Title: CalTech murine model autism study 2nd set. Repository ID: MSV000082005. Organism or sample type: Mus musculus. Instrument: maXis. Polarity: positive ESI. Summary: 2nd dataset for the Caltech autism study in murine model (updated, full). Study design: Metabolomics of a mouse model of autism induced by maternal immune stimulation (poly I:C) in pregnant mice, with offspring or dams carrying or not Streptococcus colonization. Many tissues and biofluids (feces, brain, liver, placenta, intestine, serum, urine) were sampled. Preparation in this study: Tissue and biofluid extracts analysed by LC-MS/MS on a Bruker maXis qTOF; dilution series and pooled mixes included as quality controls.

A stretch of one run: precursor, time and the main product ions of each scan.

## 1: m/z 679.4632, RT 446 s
strong (>30%): 679.4605
weak (<5%): 147.9946 184.0977 194.8936 234.9164 258.9669 260.9481 290.9325 314.7011 384.9984 400.3692 466.9729 521.9000 534.9893 551.9771 594.3733 630.9931 631.7546

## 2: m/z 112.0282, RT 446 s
strong (>30%): 93.0199 99.0211 112.0283
medium (5-30%): 84.0144 100.0331 103.0224 106.0277 109.0390
weak (<5%): 74.9712

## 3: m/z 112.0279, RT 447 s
strong (>30%): 112.0286
medium (5-30%): 79.0174 84.0150 93.0199 97.0076 99.0191 106.0285
weak (<5%): 75.0443 86.0164 88.0216 90.0145 90.9445 100.0349 106.0112 107.0130 109.0240 110.0120

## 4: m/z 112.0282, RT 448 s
strong (>30%): 93.0199 112.0281
medium (5-30%): 84.0159 89.0017 90.0135 97.0128 99.0214 102.0244 108.0219
weak (<5%): 88.0251 95.0183 97.0273 98.0039 103.0284 106.0114 106.0291 107.0120

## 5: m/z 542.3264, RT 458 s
strong (>30%): 184.0747 481.2325 542.3320
medium (5-30%): 104.1029 117.0841 123.0602 205.9081 223.0480 280.8808 296.9732 341.9900 420.9915 441.8651 467.4662 498.0434 519.0055 533.2938 540.3065

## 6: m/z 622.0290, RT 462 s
strong (>30%): 622.0316
medium (5-30%): 331.9549 361.2770 540.0071
weak (<5%): 212.9152 227.9249 228.9089 241.9431 245.9352 247.9381 269.9337 288.9229 289.9428 393.9711 477.9869 508.1325 529.9940 572.9528

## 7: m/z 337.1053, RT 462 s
strong (>30%): 337.1086
medium (5-30%): 123.0765 149.0133 167.9668 188.9215 195.1052 223.9883 240.0079 242.9907 260.0102 264.9937 280.0344 293.0568 293.9682 335.2239
weak (<5%): 134.0977 205.9940 247.0463

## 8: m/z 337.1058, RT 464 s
strong (>30%): 337.1044
medium (5-30%): 109.0996 121.0967 130.9999 151.0044 196.9707 207.1739 213.9777 229.9296 236.1309 259.0107 263.0068 265.1330 285.0887 305.8615 327.0016 329.2982 335.2145

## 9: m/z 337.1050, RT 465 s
strong (>30%): 337.1066
medium (5-30%): 151.0082 167.0200 169.0246 175.9852 227.9662 247.0435 250.9720 263.0124 268.9817 285.1585 285.7056 291.0746 292.9618 301.2598 335.1846 335.2303
weak (<5%): 294.0558

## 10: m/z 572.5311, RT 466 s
strong (>30%): 130.9999 385.2728 526.5045 527.0059
medium (5-30%): 82.9821 92.0586 132.0955 149.0094 151.0065 208.9797 215.0041 232.8997 307.0570 339.9499 345.9853 373.9626 386.2941 507.4543

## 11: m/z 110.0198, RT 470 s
strong (>30%): 87.0040 95.0148 96.0106 97.0094 99.0121 105.0086 107.0113

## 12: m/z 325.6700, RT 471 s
strong (>30%): 240.1003 280.1507
medium (5-30%): 87.0420 98.9859 132.0568 133.9963 158.0612 172.9415 184.0732 201.0848 205.0040 227.0411 244.0008 255.0270 256.9218 267.0324 284.2781 312.9499

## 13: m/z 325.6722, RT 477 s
strong (>30%): 104.1109 184.0735 280.1531 289.1448 290.1547 300.1646
medium (5-30%): 83.0838 160.9572 204.9695 237.0960 240.0947 259.1131 272.0188 278.0068 280.0891 281.1139 307.1761 314.0648

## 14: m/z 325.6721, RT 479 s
strong (>30%): 184.0741 195.0670 289.1519
medium (5-30%): 85.0269 95.0891 98.9827 99.0796 139.0298 154.9406 195.9833 239.0697 245.0880 247.2191 255.0668 265.1861 281.0370 319.1996 324.0979

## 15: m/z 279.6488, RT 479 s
strong (>30%): 104.1072 133.0648 149.0106 184.0753 240.1042 246.9930
medium (5-30%): 118.9198 136.9348 156.0318 162.9467 187.9676 216.9734 221.9988 234.9883 243.2127 255.0499 263.2332 272.1333

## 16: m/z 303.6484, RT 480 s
strong (>30%): 79.0533 104.1082 130.9935 136.9361 149.0198 154.9397 162.9487 172.0094 172.9513 184.0727 204.9965 230.8677 237.1495 240.0508 265.1069 273.0064 276.0554
medium (5-30%): 133.0312

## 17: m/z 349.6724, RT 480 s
strong (>30%): 86.0931 111.0812 168.0956 184.0701 193.1945 210.9665 215.0411 223.0434 228.9827 237.0753 259.0420 272.0297 273.0059 292.8921 296.0103 303.0994 304.1459 305.1526

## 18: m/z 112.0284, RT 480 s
strong (>30%): 112.0292
medium (5-30%): 84.0549 91.0307 93.0205 97.0104 99.0206 107.0057 110.0199

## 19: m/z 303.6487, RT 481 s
strong (>30%): 104.1061 113.0603 131.0006 135.9232 146.1073 148.0016 154.9439 155.0398 158.0369 184.0691 185.0856 198.9399 213.0065 216.9746 228.9877 230.9935 242.0404 302.0604

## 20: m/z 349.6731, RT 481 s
strong (>30%): 86.0951 125.0050 158.0424 184.0740 186.8149 226.9071 249.9895 274.9743 277.0287 297.1281 303.2903 304.0887 304.1452 314.9502 325.0515 327.0179 328.1371 335.2721

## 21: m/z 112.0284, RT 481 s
strong (>30%): 93.0200 112.0300
medium (5-30%): 84.0146 84.0336 87.9915 88.9994 97.0104 98.0039 99.0203 102.0246 107.0116
weak (<5%): 88.0248 98.9761

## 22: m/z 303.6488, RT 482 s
strong (>30%): 122.1020 136.9295 146.1343 180.9490 184.0713 184.9593 216.8716 236.0710 240.1003 240.2771 249.9868 257.0098 257.0297 260.0828 286.2333 287.1107
medium (5-30%): 149.0128 198.9927

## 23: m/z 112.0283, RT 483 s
strong (>30%): 93.0204 112.0281
medium (5-30%): 99.0202
weak (<5%): 76.0065 84.0112 85.0154 88.0042 94.0210 95.0554 97.0099 97.0249 98.0059 100.0126 101.0142 102.0286 103.0249 106.0259 109.0188

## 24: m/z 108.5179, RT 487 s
strong (>30%): 87.0043 98.5110
medium (5-30%): 81.0319 95.5261 96.0075 97.5072 104.5288
weak (<5%): 98.4674

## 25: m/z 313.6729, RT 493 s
strong (>30%): 277.1566 313.6722
medium (5-30%): 99.0366 104.1051 128.0714 131.0026 139.0273 149.0141 167.0418 216.8103 216.9766 231.9792 239.0428 240.0103 258.0261 279.2350 280.1615 286.1633

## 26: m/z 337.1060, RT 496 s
strong (>30%): 337.1032
medium (5-30%): 118.9204 138.0621 149.0153 172.8975 178.0167 179.0539 181.0828 184.9851 186.8332 189.9694 199.0265 210.9345 211.1511 216.9702 227.0025 292.9803 335.1950

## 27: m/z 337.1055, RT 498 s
strong (>30%): 337.1070
medium (5-30%): 134.9927 150.0714 159.0123 169.0154 213.9461 229.9890 236.9145 236.9902 249.9927 253.0036 283.1426 311.1884 321.2492 326.9636 335.2209 335.2803 335.3115

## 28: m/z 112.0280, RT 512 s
strong (>30%): 93.0196 99.0197 112.0285
medium (5-30%): 75.0108 88.9996 90.0125 97.0097 98.0059 100.0130 106.0143 107.0105 109.0208 110.0150

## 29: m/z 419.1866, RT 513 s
strong (>30%): 419.1825
medium (5-30%): 194.9398 289.9690 325.7145 339.1762
weak (<5%): 85.1015 119.0043 204.0674 213.0321 244.9446 257.9636 282.9219 293.0541 302.6712 344.9487 383.2253 386.0103 397.0337

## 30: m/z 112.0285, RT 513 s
strong (>30%): 93.0217 112.0284
medium (5-30%): 88.0223 90.0139 92.0048 97.0087 98.0041 99.0211 102.0131 106.0140 109.0176
weak (<5%): 75.0443 75.1063 88.0072 89.0007 100.0104 108.0254

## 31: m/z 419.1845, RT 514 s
strong (>30%): 419.1799
medium (5-30%): 123.0431 131.0037 149.0601 155.0301 167.0275 175.0079 254.9995 263.0952 292.9686 319.9558 330.9818 339.1615 347.0026 354.9695 357.2461 370.9218 371.0355

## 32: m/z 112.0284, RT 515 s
strong (>30%): 97.0104 112.0286
medium (5-30%): 84.0171 88.0207 89.0040 93.0195 97.0295 99.0215 106.0150 107.0132 109.0190 110.0136
weak (<5%): 83.0467 102.0248

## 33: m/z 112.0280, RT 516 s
strong (>30%): 93.0195 98.0073 112.0281
medium (5-30%): 74.9379 90.0148 92.8968 96.0119 97.0073 99.0227 101.0102 106.0163 109.0187 110.0167

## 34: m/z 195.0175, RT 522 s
strong (>30%): 131.0002 132.0112 135.0249 135.0459 149.0145 152.0572 156.8675 177.0141 184.9891 189.0194 193.0115 193.0463
medium (5-30%): 167.1826

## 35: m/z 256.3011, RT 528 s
strong (>30%): 256.3007
medium (5-30%): 130.9827 150.9898 166.9742 166.9883 184.9854 194.0145 203.0015 223.0000 223.0428

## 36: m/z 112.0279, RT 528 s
strong (>30%): 93.0189 97.0073 112.0289
medium (5-30%): 84.0158 88.0041 88.0243 88.9971 97.0288 98.0083 99.0212 100.0145 103.0235 106.0141 107.0128 109.0190 110.0160

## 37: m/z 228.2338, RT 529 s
strong (>30%): 228.2334
medium (5-30%): 95.0878 145.9912 146.9532 147.0441 149.0113 175.0408 186.9819 187.0430 203.0150 203.9160 205.9942 211.1182 224.9527
weak (<5%): 156.9680 186.9490 204.9968 216.1480

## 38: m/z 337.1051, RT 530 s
strong (>30%): 337.1061
medium (5-30%): 112.0178 117.0878 129.0655 149.0171 160.9347 167.0263 235.9728 243.0455 245.9294 248.0513 276.8643 289.0066 290.9146 309.0257 310.9276 314.8692 335.3227

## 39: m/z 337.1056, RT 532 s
strong (>30%): 337.1050
medium (5-30%): 115.0318 122.1172 125.0200 131.0029 153.0556 163.0044 191.0830 197.0505 213.8445 221.9908 230.9584 254.0112 259.0157 262.9915 290.9915 297.0827 321.9326

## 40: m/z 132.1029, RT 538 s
strong (>30%): 112.0284 121.0206 132.1004
medium (5-30%): 74.9374 86.0956 106.0127 111.0197 120.0144 120.9916 121.9654 122.0212

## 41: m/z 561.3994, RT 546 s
strong (>30%): 561.3994
medium (5-30%): 149.9856 225.9916 291.7914 295.1001 354.9202 432.8938 434.1219 455.1521
weak (<5%): 260.9759 280.9391 373.2350 402.0421 429.0761 501.0875 556.0728 558.4149 559.4030

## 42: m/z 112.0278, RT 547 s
strong (>30%): 97.0092 100.0130 106.0136 112.0289
medium (5-30%): 81.0080 82.9794 84.0178 88.0032 89.0003 93.0205 95.0122 98.0072 99.0164 102.0262 107.0076 109.0198 110.0144

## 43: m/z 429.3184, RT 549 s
strong (>30%): 429.3198
medium (5-30%): 174.9894 178.9737 216.0767 264.9597 280.8883 280.9493 331.0216 336.9479 343.0482 355.2242 362.9532 369.4405 372.3786 375.1002 382.1949 390.9904 410.9676

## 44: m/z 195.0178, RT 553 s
strong (>30%): 80.9423 125.0331 135.0453 135.1338 149.0136 150.9918 152.9465 153.1394 154.9631 167.0212 167.0687 169.0930 177.0070 177.0267 184.9680 193.0354

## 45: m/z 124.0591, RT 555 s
strong (>30%): 124.0571
medium (5-30%): 74.9356 80.0550 84.0007 84.9599 115.9632

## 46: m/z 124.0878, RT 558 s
strong (>30%): 124.0882
medium (5-30%): 84.9607 96.0437 115.9671

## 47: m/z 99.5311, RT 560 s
strong (>30%): 88.1483 89.0049 97.0070 98.0050

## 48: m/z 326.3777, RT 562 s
strong (>30%): 326.3820
medium (5-30%): 137.0110 163.0460 163.0658 184.2042 186.2219 186.9854 216.9233 228.8972 233.8976 235.0434 239.0637 263.2430 278.2185 282.2823 287.1743 298.8600 310.3120

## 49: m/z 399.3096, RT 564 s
strong (>30%): 399.3119
medium (5-30%): 115.0355 164.9953 172.9344 196.9899 227.9648 232.9633 238.9396 275.9273 278.9448 350.9119 397.3199
weak (<5%): 254.8941 259.0121 265.0021 326.7749 355.0911 361.3164

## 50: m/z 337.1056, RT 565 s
strong (>30%): 337.1078
medium (5-30%): 131.0843 177.0061 200.8811 204.1198 257.0152 269.0335 269.0704 276.9536 282.2747 287.0026 288.0089 295.0092 313.9081
weak (<5%): 203.0389 204.9196

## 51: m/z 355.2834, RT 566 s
strong (>30%): 355.2789
medium (5-30%): 93.0359 95.0156 116.9713 118.0740 125.1165 125.1342 147.0869 187.9403 200.0199 270.1117 277.2274 297.2470 302.9260 308.9001 313.2969 330.9284 331.2975

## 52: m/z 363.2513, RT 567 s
strong (>30%): 363.2478
medium (5-30%): 80.9455 133.0653 210.9271 226.9641 228.9706 240.0951 242.8892 251.0475 252.9775 279.2729 321.1526 335.9443 361.1868
weak (<5%): 203.0742 223.0990 275.9146 300.0024

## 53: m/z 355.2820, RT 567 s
strong (>30%): 355.2845
medium (5-30%): 77.0062 80.9483 97.0453 124.9139 140.1361 146.0400 186.9522 189.9821 270.0299 272.9322 278.0010 294.8831 313.3163 314.3076 318.8221 332.3098 335.0052

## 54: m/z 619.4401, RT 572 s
strong (>30%): 619.4402
medium (5-30%): 540.0069
weak (<5%): 180.0428 188.9643 226.9762 243.9318 250.9095 268.9521 283.0792 289.9426 348.8611 349.9719 371.9709 396.0919 419.8536 475.3789 507.0912 524.9108

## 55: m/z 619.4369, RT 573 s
strong (>30%): 619.4396
medium (5-30%): 540.0134
weak (<5%): 125.1303 176.9528 215.9081 250.9082 287.9521 290.9307 308.9452 311.9606 351.9597 362.8279 393.9607 394.9594 426.9763 457.9793 475.9922 514.4143

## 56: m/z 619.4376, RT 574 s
strong (>30%): 619.4401
medium (5-30%): 455.9859
weak (<5%): 135.9595 232.9234 274.9298 283.9534 287.9465 290.9386 329.9567 331.9514 357.4217 393.9662 411.7733 416.9925 475.9887 489.6893 529.9086 540.0045

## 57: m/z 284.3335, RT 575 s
strong (>30%): 284.3317
medium (5-30%): 93.0592 111.1116 118.9661 159.9627 176.9183 176.9933 179.9830 211.1505 211.8938 223.1241 228.8986 239.9709 248.0244 250.2452 279.9173 281.8902

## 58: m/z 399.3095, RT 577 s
strong (>30%): 399.3094
weak (<5%): 149.9764 167.9857 186.9605 227.0070 299.2089 305.8380 308.9123 310.9137 317.9702 320.9521 335.9600 342.9789 352.1561 372.9123 374.9121 378.9694 393.7723

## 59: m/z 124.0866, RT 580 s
strong (>30%): 80.0506 124.0869

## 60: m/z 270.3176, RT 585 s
strong (>30%): 270.3170
medium (5-30%): 97.0987 130.0807 186.9444 188.9498 193.1182 195.0212 228.9335 229.2230 237.0296 249.0354
weak (<5%): 138.9221
